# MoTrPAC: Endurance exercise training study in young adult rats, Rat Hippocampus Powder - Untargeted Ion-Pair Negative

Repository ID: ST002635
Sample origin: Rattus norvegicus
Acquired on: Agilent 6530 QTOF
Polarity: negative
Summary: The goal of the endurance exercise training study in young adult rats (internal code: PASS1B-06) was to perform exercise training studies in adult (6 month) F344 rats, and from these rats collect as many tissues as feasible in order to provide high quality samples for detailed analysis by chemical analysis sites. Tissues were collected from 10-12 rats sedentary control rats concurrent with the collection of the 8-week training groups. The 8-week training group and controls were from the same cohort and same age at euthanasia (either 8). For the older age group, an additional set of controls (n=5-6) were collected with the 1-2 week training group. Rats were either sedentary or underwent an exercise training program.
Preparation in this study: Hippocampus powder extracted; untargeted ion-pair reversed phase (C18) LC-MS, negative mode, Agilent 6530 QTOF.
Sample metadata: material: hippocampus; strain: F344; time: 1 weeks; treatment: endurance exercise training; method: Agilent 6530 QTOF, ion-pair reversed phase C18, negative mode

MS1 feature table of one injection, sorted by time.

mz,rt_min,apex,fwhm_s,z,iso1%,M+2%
1136.027,9.96,2.3e3,6,-,-,-
1175.037,9.98,3.8e3,4,1,42,-
532.981,9.98,2.1e3,12,-,-,-
523.991,9.98,1.8e3,4,-,-,-
642.963,9.98,1.5e3,5,-,-,-
831.963,9.98,1.5e3,10,-,-,-
1179.990,9.98,1.4e3,4,-,-,-
810.987,9.98,1.4e3,5,-,-,-
512.000,9.98,1.2e3,6,-,-,-
769.989,10.00,4.5e3,8,1,21,-
1197.017,10.00,2.7e3,5,1,44,-
682.955,10.00,2.6e3,5,-,-,-
802.016,10.00,2.2e3,6,1,41,-
552.999,10.00,2.1e3,5,-,-,-
690.987,10.00,2.0e3,4,-,-,-
1131.970,10.00,2.0e3,5,-,-,-
714.984,10.00,1.6e3,5,-,-,-
1002.009,10.00,1.4e3,3,-,-,-
1163.997,10.00,1.4e3,5,-,-,-
670.959,10.00,1.3e3,7,-,-,-
1118.015,10.00,1.3e3,4,-,-,-
918.998,10.00,1.3e3,10,-,-,-
574.980,10.00,1.1e3,6,-,-,-
839.994,10.00,1.1e3,6,-,-,-
897.016,10.01,4.2e3,6,1,32,-
485.102,10.01,1.7e3,9,-,-,-
442.017,10.01,1.6e3,15,1,32,-
513.005,10.01,1.5e3,4,-,-,-
791.972,10.01,1.5e3,7,-,-,-
683.997,10.01,1.2e3,6,-,-,-
891.018,10.01,1.2e3,9,-,-,-
673.969,10.01,1.1e3,6,-,-,-
405.029,10.03,3.2e3,7,-,-,-
518.086,10.03,2.2e3,7,-,-,-
59.014,10.05,1.7e3,6,-,-,-
674.083,10.05,1.5e3,12,1,63,-
683.215,10.05,1.4e3,8,-,-,-
604.106,10.06,2.2e3,5,1,32,-
662.156,10.10,4.5e3,7,1,24,-
611.145,10.10,3.4e3,23,1,31,-
346.056,10.10,1.2e3,28,-,-,-
720.143,10.11,1.3e3,6,-,-,-
803.840,10.13,1.2e3,8,-,-,-
617.961,10.13,1.1e3,11,-,-,-
455.098,10.18,1.7e3,7,-,-,-
678.986,10.20,5.0e3,5,1,15,-
404.131,10.20,4.6e3,7,-,-,-
700.967,10.20,4.0e3,6,-,-,-
722.949,10.20,2.4e3,6,-,-,-
390.116,10.20,2.1e3,6,-,-,-
744.127,10.20,1.6e3,6,-,-,-
744.932,10.20,1.3e3,6,-,-,-
711.006,10.20,1.1e3,7,-,-,-
338.989,10.21,2.4e3,8,-,-,-
527.971,10.21,1.8e3,18,1,33,-
426.113,10.21,1.7e3,8,-,-,-
867.968,10.21,1.2e3,6,-,-,-
788.089,10.21,1.1e3,6,-,-,-
766.109,10.23,1.6e3,7,1,44,-
689.022,10.23,1.6e3,5,-,-,-
360.970,10.23,1.4e3,8,-,-,-
762.167,10.25,2.2e3,7,-,-,-
302.043,10.26,2.6e3,8,-,-,-
726.171,10.26,2.0e3,6,-,-,-
784.065,10.26,1.5e3,4,-,-,-
463.075,10.26,1.3e3,7,-,-,-
239.047,10.26,1.2e3,5,-,-,-
435.138,10.28,3.2e3,5,-,-,-
299.068,10.28,2.5e3,6,-,-,-
444.069,10.28,2.3e3,6,-,-,-
457.119,10.28,1.8e3,5,-,-,-
381.072,10.28,1.4e3,8,-,-,-
130.944,10.28,1.2e3,11,-,-,-
387.023,10.30,1.7e3,6,-,-,-
466.047,10.30,1.6e3,6,-,-,-
384.045,10.30,1.1e3,7,-,-,-
871.097,10.30,1.1e3,6,-,-,-
909.379,10.33,2.7e3,6,1,46,22
705.149,10.35,1.4e3,7,-,-,-
802.059,10.36,2.0e3,3,-,-,-
774.074,10.36,1.5e3,10,-,-,-
517.001,10.36,1.4e3,5,-,-,-
748.161,10.36,1.3e3,5,-,-,-
683.166,10.38,4.2e3,8,1,38,22
637.123,10.38,2.9e3,6,-,-,-
717.083,10.38,2.1e3,9,-,-,-
495.021,10.38,1.9e3,6,-,-,-
1065.138,10.38,1.5e3,7,-,-,-
572.220,10.38,1.4e3,5,-,-,-
985.175,10.38,1.1e3,4,-,-,-
410.043,10.40,4.8e3,7,1,23,-
289.068,10.40,4.3e3,5,-,-,-
941.213,10.40,4.2e3,5,1,42,-
848.056,10.40,4.2e3,7,1,24,-
752.094,10.40,3.8e3,7,1,37,-
727.132,10.40,3.6e3,6,-,-,-
730.114,10.40,3.3e3,6,1,41,-
991.135,10.40,3.3e3,6,1,33,-
1015.162,10.40,3.0e3,6,1,42,-
963.194,10.40,2.9e3,5,1,32,-
1043.155,10.40,2.6e3,6,1,60,-
407.069,10.40,2.1e3,7,-,-,-
689.088,10.40,2.1e3,5,-,-,-
423.037,10.40,2.0e3,4,-,-,-
643.079,10.40,1.9e3,6,-,-,-
1188.442,10.40,1.8e3,6,1,66,-
1100.150,10.40,1.7e3,8,-,-,-
401.058,10.40,1.6e3,8,-,-,-
1037.148,10.40,1.6e3,7,-,-,-
432.025,10.40,1.5e3,10,-,-,-
771.096,10.40,1.5e3,5,-,-,-
1094.163,10.40,1.3e3,8,1,42,-
998.202,10.40,1.3e3,6,-,-,-
768.090,10.40,1.2e3,8,-,-,-
500.116,10.40,1.2e3,6,-,-,-
672.133,10.40,1.1e3,8,-,-,-
550.109,10.40,1.1e3,6,-,-,-
68.162,10.41,5.0e3,7,-,-,-
1078.170,10.41,4.2e3,6,1,35,-
96.010,10.41,3.9e3,6,-,-,-
949.215,10.41,3.7e3,5,1,32,-
749.114,10.41,3.7e3,6,1,32,-
650.147,10.41,3.6e3,7,-,-,-
128.036,10.41,3.6e3,6,-,-,-
146.046,10.41,3.6e3,6,-,-,-
1075.184,10.41,3.4e3,6,1,34,-
1158.133,10.41,3.0e3,5,1,49,31
665.064,10.41,2.7e3,8,-,-,-
1174.125,10.41,2.3e3,6,1,47,-
1097.168,10.41,1.9e3,6,-,-,-
95.255,10.41,1.8e3,6,-,-,-
1180.116,10.41,1.8e3,6,1,41,-
68.494,10.41,1.8e3,6,-,-,-
95.158,10.41,1.6e3,5,-,-,-
226.036,10.41,1.6e3,5,-,-,-
1053.200,10.41,1.3e3,6,1,54,-
854.044,10.41,1.3e3,8,1,51,-
840.390,10.41,1.3e3,6,1,56,-
1124.413,10.41,1.2e3,4,-,-,-
69.909,10.41,1.2e3,8,-,-,-
832.062,10.43,4.2e3,6,1,50,-
68.078,10.43,4.0e3,6,-,-,-
68.328,10.43,3.7e3,6,-,-,-
1056.185,10.43,3.2e3,6,1,37,-
933.248,10.43,2.3e3,5,1,54,-
68.411,10.43,2.3e3,7,-,-,-
95.349,10.43,2.2e3,5,-,-,-
976.219,10.43,2.2e3,6,-,-,-
69.994,10.43,2.0e3,8,-,-,-
95.444,10.43,1.9e3,7,-,-,-
67.996,10.43,1.7e3,6,-,-,-
1166.460,10.43,1.6e3,5,1,68,-
1196.105,10.43,1.5e3,7,1,47,-
70.162,10.43,1.4e3,7,-,-,-
97.449,10.43,1.4e3,7,-,-,-
95.540,10.43,1.3e3,6,-,-,-
70.078,10.45,1.7e3,9,-,-,-
97.354,10.45,1.6e3,6,-,-,-
862.368,10.45,1.6e3,7,-,-,-
823.152,10.45,1.3e3,6,-,-,-
97.257,10.45,1.1e3,6,-,-,-
1013.177,10.46,3.0e3,5,1,36,-
1114.211,10.48,4.7e3,4,1,37,-
1136.194,10.48,3.6e3,4,-,-,-
1035.161,10.48,1.3e3,7,-,-,-
1180.154,10.50,1.4e3,4,-,-,-
743.027,10.50,1.4e3,12,-,-,-
832.104,10.51,3.4e3,4,1,40,-
693.191,10.51,3.3e3,5,1,45,-
709.089,10.51,3.3e3,6,1,20,-
854.086,10.51,2.1e3,6,-,-,-
671.207,10.51,1.9e3,4,-,-,-
237.008,10.51,1.3e3,5,-,-,-
695.281,10.53,3.3e3,6,1,29,-
1172.164,10.53,1.3e3,6,-,-,-
1007.044,10.53,1.2e3,8,-,-,-
991.085,10.55,4.4e3,5,1,38,-
509.140,10.55,4.0e3,7,1,29,-
830.190,10.55,3.3e3,6,-,-,-
1013.058,10.55,3.1e3,6,-,-,-
874.152,10.55,2.3e3,8,-,-,-
1081.379,10.55,2.0e3,5,1,58,-
731.071,10.55,1.2e3,5,-,-,-
653.235,10.55,1.2e3,7,-,-,-
675.986,10.55,1.1e3,5,-,-,-
795.259,10.56,4.5e3,5,1,44,21
569.027,10.56,4.2e3,7,1,29,-
654.005,10.56,3.2e3,6,-,-,-
937.150,10.56,2.7e3,5,1,51,-
798.236,10.56,2.2e3,6,-,-,-
738.980,10.56,1.7e3,7,-,-,-
1035.041,10.56,1.6e3,6,-,-,-
588.033,10.56,1.4e3,9,-,-,-
591.143,10.56,1.3e3,7,-,-,-
877.264,10.56,1.2e3,5,-,-,-
515.091,10.58,2.4e3,6,-,-,-
959.132,10.58,1.6e3,5,1,33,-
760.962,10.58,1.4e3,5,-,-,-
410.143,10.60,1.9e3,6,-,-,-
512.115,10.60,1.8e3,8,-,-,-
